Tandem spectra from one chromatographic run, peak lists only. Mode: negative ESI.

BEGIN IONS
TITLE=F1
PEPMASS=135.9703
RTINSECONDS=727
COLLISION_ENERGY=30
53.9378 3
63.9913 3
65.0133 31
65.9972 8
66.0085 31
79.9562 7
80.9639 23
86.0988 3
87.9992 17
93.0196 24
99.9248 4
105.9598 5
109.9411 88
109.9985 5
135.9703 100
END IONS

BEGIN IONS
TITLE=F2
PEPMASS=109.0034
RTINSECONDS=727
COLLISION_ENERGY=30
56.0014 35
66.0087 45
78.0450 41
79.8901 36
81.9923 83
99.9249 53
109.0035 100
END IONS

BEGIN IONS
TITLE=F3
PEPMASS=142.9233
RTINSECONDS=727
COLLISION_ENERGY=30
79.9563 100
99.9249 11
100.9250 14
END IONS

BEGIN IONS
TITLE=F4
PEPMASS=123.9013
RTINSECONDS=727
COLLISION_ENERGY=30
65.9973 15
79.9563 38
96.0194 43
96.9589 48
123.9013 100
END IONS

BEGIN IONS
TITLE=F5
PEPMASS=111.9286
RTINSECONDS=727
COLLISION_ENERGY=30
63.9612 8
68.9946 100
79.9562 23
95.9514 6
111.9284 7
END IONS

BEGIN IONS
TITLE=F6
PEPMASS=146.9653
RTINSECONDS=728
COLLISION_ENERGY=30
61.9871 100
END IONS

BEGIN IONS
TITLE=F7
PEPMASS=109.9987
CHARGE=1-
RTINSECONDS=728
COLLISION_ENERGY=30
57.9630 2
60.8150 2
77.6380 2
87.1249 2
99.9249 3
101.7302 2
109.9987 100
END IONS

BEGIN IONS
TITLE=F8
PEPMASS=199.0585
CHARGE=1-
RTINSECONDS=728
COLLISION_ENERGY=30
61.9872 100
111.8773 2
118.0039 2
164.9174 3
END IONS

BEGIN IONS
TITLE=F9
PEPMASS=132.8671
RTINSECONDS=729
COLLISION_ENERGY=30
61.9871 2
64.8859 2
65.0136 2
68.9946 56
71.8809 2
90.0088 6
106.0040 4
112.9851 17
115.9199 40
132.8672 100
END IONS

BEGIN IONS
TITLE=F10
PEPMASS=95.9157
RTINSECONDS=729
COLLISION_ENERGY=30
79.9563 6
95.9158 100
END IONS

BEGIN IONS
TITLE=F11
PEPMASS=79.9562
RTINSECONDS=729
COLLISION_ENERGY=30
79.9563 100
END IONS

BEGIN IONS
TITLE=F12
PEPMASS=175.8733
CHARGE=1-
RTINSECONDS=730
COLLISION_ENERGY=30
79.9563 4
95.9157 100
END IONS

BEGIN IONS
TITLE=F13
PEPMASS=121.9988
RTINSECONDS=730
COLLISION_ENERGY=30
53.1883 13
55.2521 11
59.6430 12
61.9871 82
68.7924 13
79.9564 14
85.5574 13
88.6852 12
96.0192 100
107.7986 14
END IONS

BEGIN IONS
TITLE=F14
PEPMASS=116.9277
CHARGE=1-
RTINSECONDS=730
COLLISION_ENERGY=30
66.0086 19
69.9302 1
90.0088 4
99.9249 27
100.9248 3
116.9277 100
END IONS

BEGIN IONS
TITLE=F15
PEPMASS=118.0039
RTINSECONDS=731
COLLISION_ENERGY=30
66.0086 100
100.9250 6
118.0042 16
END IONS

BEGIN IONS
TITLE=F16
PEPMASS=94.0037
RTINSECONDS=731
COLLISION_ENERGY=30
52.9064 10
66.0085 16
79.9563 13
94.0039 100
END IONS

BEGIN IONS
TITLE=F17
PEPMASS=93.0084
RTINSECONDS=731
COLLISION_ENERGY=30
65.0133 27
65.9974 100
69.0357 2
93.0084 57
END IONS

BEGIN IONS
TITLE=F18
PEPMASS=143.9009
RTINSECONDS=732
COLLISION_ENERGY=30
79.9563 100
80.9641 3
80.9946 2
143.9010 3
END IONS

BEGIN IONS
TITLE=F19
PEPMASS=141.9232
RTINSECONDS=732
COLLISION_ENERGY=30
99.9249 100
100.9251 6
109.9332 12
141.9232 7
END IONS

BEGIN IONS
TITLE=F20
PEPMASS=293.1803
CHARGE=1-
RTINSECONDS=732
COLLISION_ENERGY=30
80.8795 3
96.9592 97
164.9172 5
293.1805 100
END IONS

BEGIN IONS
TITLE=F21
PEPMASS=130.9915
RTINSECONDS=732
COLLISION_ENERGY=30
61.9872 100
END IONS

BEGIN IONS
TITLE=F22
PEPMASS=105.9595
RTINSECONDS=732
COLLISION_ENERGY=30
59.0125 1
65.0133 8
98.0853 2
105.9595 100
END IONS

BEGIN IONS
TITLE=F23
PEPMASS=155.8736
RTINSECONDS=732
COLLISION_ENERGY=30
51.9124 3
57.9745 100
66.0079 3
77.0054 33
79.9561 4
80.9640 32
85.0033 43
93.0005 7
96.9586 5
108.9898 5
109.9860 4
113.9258 7
143.8242 4
155.8738 90
END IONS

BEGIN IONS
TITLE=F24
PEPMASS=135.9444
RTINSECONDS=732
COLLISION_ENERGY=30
65.0134 26
65.9974 5
66.0087 26
79.9564 3
80.9641 15
87.9994 13
93.0197 18
99.9243 5
108.9815 3
109.0510 6
109.9412 100
135.9446 35
END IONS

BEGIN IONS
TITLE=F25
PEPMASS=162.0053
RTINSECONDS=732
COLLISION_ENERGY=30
61.9872 12
66.0086 39
115.9199 100
116.9200 7
118.0151 54
118.9920 5
END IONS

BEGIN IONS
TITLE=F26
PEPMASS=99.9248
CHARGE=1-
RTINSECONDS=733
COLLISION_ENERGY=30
50.1261 1
50.2376 1
52.1634 1
64.1494 1
77.0981 1
86.0854 1
99.9249 100
END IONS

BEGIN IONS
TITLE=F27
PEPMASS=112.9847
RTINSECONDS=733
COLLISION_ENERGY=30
68.9946 100
95.9512 6
112.9849 3
END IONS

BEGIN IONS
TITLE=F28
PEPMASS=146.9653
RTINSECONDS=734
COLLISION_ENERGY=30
57.9745 2
61.9872 100
END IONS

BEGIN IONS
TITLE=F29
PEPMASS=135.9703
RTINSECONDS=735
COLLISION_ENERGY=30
65.0133 20
65.9972 5
66.0087 18
69.9110 2
73.0397 2
80.9640 13
87.9994 14
93.0195 19
99.9248 3
105.9599 3
109.0032 3
109.0514 4
109.9411 100
109.9985 3
134.0902 2
135.9703 78
END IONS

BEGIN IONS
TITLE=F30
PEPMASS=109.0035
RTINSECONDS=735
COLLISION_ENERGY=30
60.0226 44
65.0132 100
70.0609 57
71.0138 43
81.9918 64
END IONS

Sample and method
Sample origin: Homo sapiens
Instrument: Thermo Q Exactive Orbitrap
Preparation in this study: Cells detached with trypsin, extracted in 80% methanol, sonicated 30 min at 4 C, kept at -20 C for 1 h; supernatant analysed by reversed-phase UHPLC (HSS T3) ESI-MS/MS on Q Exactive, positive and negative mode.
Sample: method: negative mode, reversed phase; time: 24 h; strain: T24 bladder cancer cell line; material: cultured cells; treatment: normoxia (control)
Study: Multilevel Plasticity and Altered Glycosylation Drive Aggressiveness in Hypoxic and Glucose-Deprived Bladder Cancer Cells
